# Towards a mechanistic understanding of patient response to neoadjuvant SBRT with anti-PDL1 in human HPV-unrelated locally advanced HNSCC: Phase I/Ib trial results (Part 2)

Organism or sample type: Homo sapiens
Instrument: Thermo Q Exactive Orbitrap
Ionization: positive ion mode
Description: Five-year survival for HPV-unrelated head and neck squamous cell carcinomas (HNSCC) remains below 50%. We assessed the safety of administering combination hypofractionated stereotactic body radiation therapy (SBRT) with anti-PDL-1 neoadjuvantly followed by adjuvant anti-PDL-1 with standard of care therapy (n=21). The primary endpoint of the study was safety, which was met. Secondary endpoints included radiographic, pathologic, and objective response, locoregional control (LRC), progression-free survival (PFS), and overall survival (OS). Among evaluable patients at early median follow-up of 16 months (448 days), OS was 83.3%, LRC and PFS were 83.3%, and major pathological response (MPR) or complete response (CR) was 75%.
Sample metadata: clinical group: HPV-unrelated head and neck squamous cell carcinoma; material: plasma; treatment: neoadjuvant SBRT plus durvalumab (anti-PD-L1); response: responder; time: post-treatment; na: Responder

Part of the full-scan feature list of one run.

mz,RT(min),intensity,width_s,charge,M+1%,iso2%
182.033,0.59,6.4e5,3,-,-,-
270.964,0.59,6.1e5,3,-,-,-
458.855,0.59,5.4e5,3,-,-,-
167.013,0.60,7.2e7,3,1,5,1
125.986,0.60,6.5e7,3,1,3,1
151.035,0.60,4.9e7,3,1,3,15
143.997,0.60,2.2e7,3,1,3,1
255.944,0.60,1.1e7,3,1,5,2
73.532,0.60,9.0e6,3,-,-,-
239.966,0.60,7.8e6,3,1,10,13
280.993,0.60,5.6e6,3,1,13,13
84.960,0.60,5.6e6,3,-,-,-
296.970,0.60,5.1e6,3,1,7,3
208.039,0.60,5.0e6,3,1,7,-
102.970,0.60,3.3e6,3,-,-,-
257.977,0.60,3.0e6,3,1,11,14
214.917,0.60,2.3e6,3,-,-,-
192.062,0.60,2.2e6,3,1,10,13
120.981,0.60,1.8e6,3,-,-,-
171.006,0.60,1.5e6,3,-,-,-
216.950,0.60,1.4e6,3,1,11,15
185.023,0.60,1.4e6,3,-,-,-
129.979,0.60,1.2e6,3,-,-,-
83.517,0.60,8.8e5,3,-,-,-
146.030,0.60,6.8e5,3,-,-,-
162.007,0.60,6.4e5,3,-,-,-
234.961,0.60,6.0e5,3,-,-,-
286.942,0.60,5.4e5,3,-,-,-
95.545,0.60,5.3e5,3,-,-,-
245.915,0.60,5.1e5,3,-,-,-
156.984,0.60,4.8e5,3,-,-,-
102.034,0.60,9.8e7,4,1,0,2
90.526,0.60,8.7e7,3,1,0,2
81.520,0.60,4.6e7,3,-,-,-
97.991,0.60,1.5e7,3,1,2,1
70.013,0.60,1.4e7,3,-,-,-
139.018,0.60,1.4e7,3,1,3,1
79.018,0.60,1.1e7,4,-,-,-
102.535,0.60,8.4e6,4,-,-,-
91.027,0.60,5.7e6,3,-,-,-
147.113,0.60,5.3e6,3,1,6,-
82.022,0.60,2.9e6,3,-,-,-
232.928,0.60,2.8e6,3,-,-,-
116.002,0.60,2.7e6,3,-,-,-
130.086,0.60,2.2e6,3,1,8,-
88.023,0.60,1.7e6,4,-,-,-
133.097,0.60,1.5e6,3,-,-,-
273.954,0.60,1.5e6,3,1,7,-
102.533,0.60,1.2e6,4,-,-,-
385.901,0.60,1.0e6,3,-,-,-
91.024,0.60,8.5e5,4,-,-,-
116.071,0.60,8.5e5,3,-,-,-
103.032,0.60,6.7e5,2,-,-,-
250.938,0.60,6.1e5,3,-,-,-
79.520,0.60,5.6e5,3,-,-,-
91.524,0.60,5.3e5,3,-,-,-
180.044,0.60,4.8e5,3,-,-,-
99.531,0.61,1.0e7,4,-,-,-
350.892,0.61,2.7e6,2,-,-,-
282.905,0.61,2.6e6,2,-,-,-
156.077,0.61,2.1e6,3,1,7,-
418.879,0.61,1.9e6,1,-,-,-
334.914,0.61,1.7e6,2,1,17,13
402.902,0.61,1.1e6,1,1,22,-
266.927,0.61,1.1e6,2,-,-,-
323.931,0.61,9.7e5,3,-,-,-
307.953,0.61,9.0e5,2,-,-,-
470.889,0.61,8.2e5,1,-,-,-
464.872,0.61,6.2e5,1,-,-,-
480.849,0.61,5.9e5,1,-,-,-
548.837,0.61,4.9e5,1,-,-,-
220.934,0.61,9.6e6,2,1,4,1
272.944,0.61,2.9e6,2,1,12,15
152.947,0.61,2.9e6,2,-,-,-
193.974,0.61,2.6e6,2,-,-,-
204.957,0.61,1.8e6,2,1,10,15
486.866,0.61,1.4e6,1,-,-,-
554.854,0.61,1.1e6,2,-,-,-
622.842,0.61,8.0e5,2,-,-,-
690.829,0.61,6.7e5,1,-,-,-
170.958,0.61,6.5e5,2,-,-,-
111.541,0.61,6.4e5,4,-,-,-
606.864,0.61,6.1e5,1,-,-,-
538.876,0.61,5.9e5,2,-,-,-
758.816,0.61,4.8e5,1,-,-,-
288.921,0.62,1.3e7,2,1,5,2
111.039,0.62,8.9e6,4,-,-,-
424.896,0.62,4.6e6,2,1,7,-
356.909,0.62,4.5e6,2,1,6,-
492.883,0.62,3.1e6,2,1,9,-
340.931,0.62,1.4e6,2,1,17,15
408.919,0.62,1.3e6,2,1,17,-
476.906,0.62,8.0e5,2,1,24,-
544.893,0.62,7.1e5,2,1,21,-
612.881,0.62,5.4e5,2,-,-,-
560.871,0.63,2.4e6,2,-,-,-
185.115,0.63,2.1e6,4,1,9,-
628.858,0.63,2.1e6,2,-,-,-
696.846,0.63,1.8e6,2,-,-,-
764.833,0.63,1.5e6,2,-,-,-
832.821,0.63,1.1e6,2,-,-,-
767.842,0.63,6.8e5,2,-,-,-
699.854,0.63,6.4e5,2,-,-,-
900.808,0.63,6.3e5,2,-,-,-
680.868,0.63,4.9e5,2,1,19,-
665.860,0.63,5.9e5,2,-,-,-
733.848,0.63,5.6e5,2,-,-,-
226.951,0.64,1.4e8,2,1,3,1
90.977,0.64,7.2e7,3,1,1,-
158.964,0.64,3.7e7,2,1,2,1
362.926,0.64,2.8e7,2,1,5,2
430.913,0.64,2.7e7,2,1,7,2
498.900,0.64,1.8e7,2,1,8,3
566.888,0.64,1.3e7,2,1,9,4
294.938,0.64,1.2e7,2,1,4,2
634.875,0.64,1.2e7,2,1,10,3
702.862,0.64,1.0e7,1,1,12,4
175.119,0.64,8.8e6,2,1,5,-
770.850,0.64,8.0e6,1,1,12,4
838.837,0.64,5.8e6,1,1,12,-
906.825,0.64,3.2e6,1,-,-,-
191.076,0.64,2.3e6,2,1,5,-
668.869,0.64,2.3e6,1,-,-,-
736.856,0.64,2.1e6,1,-,-,-
378.900,0.64,1.7e6,2,-,-,-
446.887,0.64,1.5e6,2,-,-,-
804.844,0.64,1.5e6,1,-,-,-
974.812,0.64,1.2e6,1,-,-,-
600.881,0.64,1.2e6,1,-,-,-
169.095,0.64,1.2e6,2,-,-,-
177.061,0.64,1.1e6,2,-,-,-
132.003,0.64,9.7e5,2,-,-,-
514.874,0.64,9.2e5,2,-,-,-
327.051,0.64,9.1e5,2,-,-,-
872.831,0.64,8.0e5,1,-,-,-
106.950,0.64,7.8e5,2,-,-,-
135.003,0.64,7.6e5,3,-,-,-
582.862,0.64,7.1e5,2,-,-,-
155.079,0.64,6.4e5,2,-,-,-
669.370,0.64,6.2e5,1,-,-,-
650.849,0.64,6.0e5,1,-,-,-
170.092,0.64,5.9e5,4,-,-,-
270.977,0.64,5.4e5,3,-,-,-
242.925,0.64,5.9e6,2,1,3,7
219.083,0.64,2.2e6,1,-,-,-
197.101,0.64,1.9e6,2,-,-,-
828.809,0.64,1.3e6,1,-,-,-
896.796,0.64,8.7e5,1,-,-,-
310.912,0.64,8.0e5,2,-,-,-
697.848,0.64,7.8e5,1,1,32,-
629.861,0.64,7.1e5,1,1,40,78
301.141,0.64,7.0e5,4,-,-,-
200.040,0.64,6.8e5,3,-,-,-
762.819,0.64,6.1e5,1,-,-,-
189.160,0.64,6.0e5,2,-,-,-
178.059,0.64,5.9e5,2,-,-,-
765.836,0.64,5.7e5,2,-,-,-
830.807,0.64,4.9e5,2,-,-,-
352.897,0.65,9.5e6,1,-,-,-
420.884,0.65,8.5e6,1,-,-,-
488.872,0.65,5.3e6,1,-,-,-
556.859,0.65,4.3e6,1,-,-,-
624.847,0.65,3.3e6,1,1,12,30
354.894,0.65,2.8e6,1,-,-,-
422.881,0.65,2.5e6,1,-,-,-
692.834,0.65,2.3e6,1,-,-,-
760.821,0.65,1.6e6,1,-,-,-
490.868,0.65,1.6e6,1,-,-,-
558.856,0.65,1.2e6,1,-,-,-
694.831,0.65,7.9e5,1,-,-,-
255.978,0.65,5.9e5,1,-,-,-
216.923,0.65,4.7e7,1,-,-,-
218.920,0.65,1.5e7,1,-,-,-
206.894,0.65,6.9e6,2,-,-,-
410.856,0.65,4.8e6,1,-,-,-
342.868,0.65,4.3e6,1,-,-,-
284.910,0.65,3.9e6,1,-,-,-
232.896,0.65,3.5e6,1,-,-,-
148.935,0.65,3.2e6,1,-,-,-
274.881,0.65,3.2e6,1,-,-,-
412.852,0.65,2.9e6,1,-,-,-
344.865,0.65,2.8e6,1,-,-,-
276.878,0.65,2.0e6,1,-,-,-
96.922,0.65,1.7e6,2,-,-,-
536.801,0.65,1.5e6,1,-,-,-
150.932,0.65,1.1e6,1,-,-,-
596.757,0.65,7.4e5,1,-,-,-
210.888,0.65,6.8e5,2,-,-,-
120.003,0.65,6.5e5,1,-,-,-
104.107,0.66,3.2e7,2,1,5,-
80.948,0.66,2.6e7,2,-,-,-
82.945,0.66,9.1e6,2,-,-,-
191.040,0.66,7.9e6,2,1,6,-
140.068,0.66,4.9e6,1,-,-,-
208.891,0.66,4.4e6,2,-,-,-
225.034,0.66,3.1e6,1,-,-,-
264.852,0.66,2.4e6,1,-,-,-
266.849,0.66,2.4e6,1,-,-,-
219.026,0.66,2.3e6,2,-,-,-
134.019,0.66,1.5e6,1,-,-,-
150.014,0.66,1.0e6,2,-,-,-
322.811,0.66,8.0e5,1,-,-,-
328.998,0.66,7.2e5,1,-,-,-
268.846,0.66,6.7e5,1,-,-,-
177.025,0.66,5.5e5,2,-,-,-
316.986,0.66,5.2e5,1,-,-,-
104.992,0.66,5.0e5,1,-,-,-
137.071,0.66,4.8e5,1,-,-,-
162.112,0.66,1.7e8,2,1,7,-
90.055,0.66,1.2e7,1,1,3,-
147.076,0.66,1.1e7,3,1,5,-
169.058,0.66,4.7e6,2,1,5,-
244.079,0.66,3.5e6,2,-,-,-
120.065,0.66,2.6e6,3,-,-,-
148.060,0.66,2.3e6,3,1,6,-
164.029,0.66,1.6e6,1,-,-,-
198.085,0.66,1.2e6,2,-,-,-
176.103,0.66,1.0e6,3,-,-,-
248.999,0.66,8.7e5,2,-,-,-
159.076,0.66,8.5e5,3,-,-,-
214.006,0.66,7.1e5,1,-,-,-
151.048,0.66,6.6e5,2,-,-,-
220.067,0.66,6.4e5,1,-,-,-
271.964,0.66,5.2e5,1,-,-,-
308.954,0.66,4.8e5,1,-,-,-
203.052,0.67,8.6e7,2,1,6,1
132.077,0.67,4.2e7,2,1,4,-
114.066,0.67,2.2e7,1,1,4,-
383.115,0.67,9.4e6,1,-,-,-
74.060,0.67,7.8e6,2,-,-,-
256.820,0.67,5.5e6,1,-,-,-
76.076,0.67,5.3e6,1,-,-,-
254.823,0.67,4.3e6,1,-,-,-
261.011,0.67,4.0e6,1,-,-,-
198.862,0.67,3.9e6,1,-,-,-
138.906,0.67,3.8e6,1,-,-,-
196.865,0.67,3.7e6,2,-,-,-
129.066,0.67,3.1e6,2,-,-,-
258.817,0.67,2.5e6,1,-,-,-
140.903,0.67,2.4e6,2,-,-,-
124.897,0.67,2.3e6,1,-,-,-
126.895,0.67,2.1e6,1,-,-,-
94.065,0.67,1.5e6,1,-,-,-
164.930,0.67,1.4e6,3,-,-,-
198.097,0.67,1.3e6,1,-,-,-
200.859,0.67,1.1e6,1,-,-,-
192.024,0.67,8.9e5,1,-,-,-
306.957,0.67,8.4e5,1,-,-,-
142.948,0.67,7.6e5,3,-,-,-
436.883,0.67,6.5e5,2,-,-,-
80.049,0.67,2.8e6,3,-,-,-
146.117,0.67,2.6e6,1,-,-,-
74.096,0.67,1.5e6,1,-,-,-
122.027,0.67,6.7e5,2,-,-,-
138.053,0.67,5.9e5,1,-,-,-
116.070,0.68,1.2e8,2,1,6,-
70.065,0.68,6.5e6,1,1,3,-
276.118,0.68,5.3e5,3,-,-,-
236.998,0.68,5.8e7,3,-,-,-
204.123,0.68,3.9e7,1,1,8,-
160.133,0.68,4.8e6,2,1,10,-
144.102,0.68,9.2e5,2,-,-,-
163.054,0.68,9.2e5,1,-,-,-
229.118,0.68,5.6e5,1,-,-,-
813.077,0.68,5.6e5,2,-,-,-
215.016,0.69,1.0e9,2,1,7,1
86.096,0.69,3.9e8,2,1,6,-
118.086,0.69,1.1e8,3,1,6,11
132.102,0.69,8.2e7,1,1,6,-
210.061,0.69,7.9e7,2,1,7,1
407.042,0.69,6.3e7,1,1,13,3
182.081,0.69,3.6e7,1,1,9,-
166.086,0.69,2.3e7,2,1,8,-
72.081,0.69,2.2e7,1,1,4,-
193.034,0.69,1.6e7,2,1,7,1
129.018,0.69,1.5e7,1,1,5,-
147.029,0.69,1.2e7,2,1,5,-
169.035,0.69,1.1e7,1,1,5,-
175.024,0.69,1.1e7,2,1,6,-
136.076,0.69,1.0e7,1,1,7,-
230.990,0.69,9.6e6,2,1,6,6
150.058,0.69,8.6e6,1,1,5,3
165.055,0.69,7.7e6,1,1,10,-
139.002,0.69,7.3e6,2,1,6,-
130.050,0.69,6.8e6,3,1,5,-
130.086,0.69,4.7e6,2,1,9,-
256.042,0.69,4.7e6,2,1,10,-
137.046,0.69,4.0e6,1,1,5,-
144.982,0.69,3.7e6,1,-,-,-
310.113,0.69,2.8e6,1,-,-,-
157.013,0.69,2.8e6,1,-,-,-
123.044,0.69,2.7e6,1,1,10,-
324.128,0.69,2.6e6,1,-,-,-
229.154,0.69,2.5e6,1,1,8,-
405.026,0.69,2.5e6,1,1,9,-
133.032,0.69,2.4e6,1,-,-,-
147.044,0.69,2.0e6,1,-,-,-
111.008,0.69,2.0e6,2,-,-,-
218.138,0.69,1.9e6,1,-,-,-
153.066,0.69,1.8e6,1,-,-,-
98.984,0.69,1.6e6,2,-,-,-
119.049,0.69,1.6e6,1,-,-,-
308.021,0.69,1.3e6,2,-,-,-
87.093,0.69,1.3e6,1,-,-,-
102.128,0.69,1.2e6,2,-,-,-
374.108,0.69,1.2e6,1,-,-,-
159.028,0.69,1.1e6,1,-,-,-
76.039,0.69,1.0e6,5,-,-,-
186.113,0.69,1.0e6,1,-,-,-
148.097,0.69,9.8e5,1,-,-,-
119.016,0.69,9.2e5,1,-,-,-
84.044,0.69,8.9e5,3,-,-,-
158.117,0.69,8.4e5,2,-,-,-
209.091,0.69,8.4e5,1,-,-,-
244.153,0.69,8.2e5,1,-,-,-
232.154,0.69,7.1e5,1,-,-,-
361.062,0.69,6.9e5,1,-,-,-
104.053,0.69,6.5e5,1,-,-,-
106.050,0.69,6.2e5,3,-,-,-
219.097,0.69,5.7e5,1,-,-,-
699.865,0.69,3.3e7,2,1,19,2
188.070,0.69,7.3e6,2,1,13,-
205.097,0.69,7.1e6,2,1,11,-
731.855,0.69,4.5e6,2,1,15,-
745.871,0.69,3.9e6,2,1,20,-
441.978,0.69,2.3e6,2,-,-,-
440.980,0.69,1.9e6,2,-,-,-
795.850,0.69,1.8e6,2,-,-,-
409.018,0.69,1.1e6,2,1,13,-
615.034,0.69,9.3e5,2,-,-,-
229.031,0.69,8.7e5,2,-,-,-
293.097,0.69,8.5e5,2,-,-,-
241.031,0.69,7.2e5,3,-,-,-
438.979,0.69,6.7e5,2,-,-,-
442.976,0.69,5.9e5,2,-,-,-
102.055,0.69,5.2e5,3,-,-,-
146.060,0.69,5.1e5,2,-,-,-
437.972,0.70,1.3e6,2,-,-,-
779.855,0.70,9.9e5,1,1,19,-
212.007,0.70,9.2e5,2,-,-,-
818.866,0.70,8.4e5,2,-,-,-
763.827,0.70,6.6e5,1,-,-,-
703.824,0.70,6.4e5,2,-,-,-
636.758,0.70,3.2e7,5,1,13,2
828.785,0.70,1.2e7,2,1,19,4
729.839,0.70,4.2e6,2,1,18,-
760.845,0.70,1.5e6,2,-,-,-
652.732,0.70,1.2e6,5,1,14,-
290.978,0.70,1.1e6,2,-,-,-
745.844,0.70,5.8e5,1,-,-,-
850.767,0.71,3.3e6,3,1,18,5
203.052,0.72,2.2e6,2,1,7,-
102.034,0.72,7.0e5,3,-,-,-
90.526,0.72,6.0e5,3,-,-,-
658.740,0.72,1.9e6,2,1,11,-
258.980,0.72,1.8e6,2,1,7,-
80.948,0.72,1.1e6,2,-,-,-
674.808,0.73,7.5e5,3,1,13,-
614.776,0.74,1.6e7,3,1,12,2
646.802,0.74,6.7e6,2,1,13,1
674.834,0.74,1.3e6,2,1,17,-
631.803,0.74,9.0e7,5,1,12,1
84.081,0.74,1.4e7,11,1,6,-
360.967,0.74,1.0e7,3,1,11,1
233.055,0.74,1.5e6,3,1,13,-
170.096,0.76,9.7e5,72,-,-,-
212.143,0.76,5.3e5,71,-,-,-
83.060,0.77,1.6e7,9,-,-,-
150.058,0.79,1.0e6,2,-,-,-
659.834,0.79,7.6e6,12,1,14,-
407.043,0.79,3.9e6,3,-,-,-
146.027,0.79,7.5e5,5,-,-,-
110.020,0.79,5.0e5,9,-,-,-
88.076,0.81,8.9e5,6,-,-,-
76.076,0.81,6.0e5,5,-,-,-
182.029,0.83,5.7e5,4,-,-,-
169.036,0.85,6.4e5,2,-,-,-
437.972,0.87,3.9e6,5,1,36,5
440.980,0.87,3.1e6,4,-,-,-
150.058,0.87,1.4e6,2,1,5,5
409.019,0.87,1.3e6,5,1,14,3
442.975,0.87,1.1e6,4,-,-,-
137.046,0.87,8.3e5,2,-,-,-
408.046,0.87,5.1e5,3,1,26,-
210.061,0.87,9.1e7,3,1,7,1
193.034,0.87,1.9e7,3,1,6,1
129.018,0.87,1.3e7,3,1,4,1
175.024,0.87,1.2e7,3,1,6,1
147.029,0.87,1.2e7,3,1,5,1
139.003,0.87,8.1e6,3,1,5,1
182.081,0.87,5.0e6,2,1,9,-
441.978,0.87,4.0e6,4,-,-,-
157.013,0.87,2.7e6,3,1,6,-
293.097,0.87,2.1e6,4,1,9,-
111.008,0.87,1.7e6,3,1,5,-
136.076,0.87,1.5e6,3,1,9,-
165.055,0.87,1.1e6,2,1,9,-
402.087,0.87,1.0e6,2,1,10,-
634.006,0.87,5.4e5,3,1,45,9
795.850,0.88,7.1e5,2,1,22,-
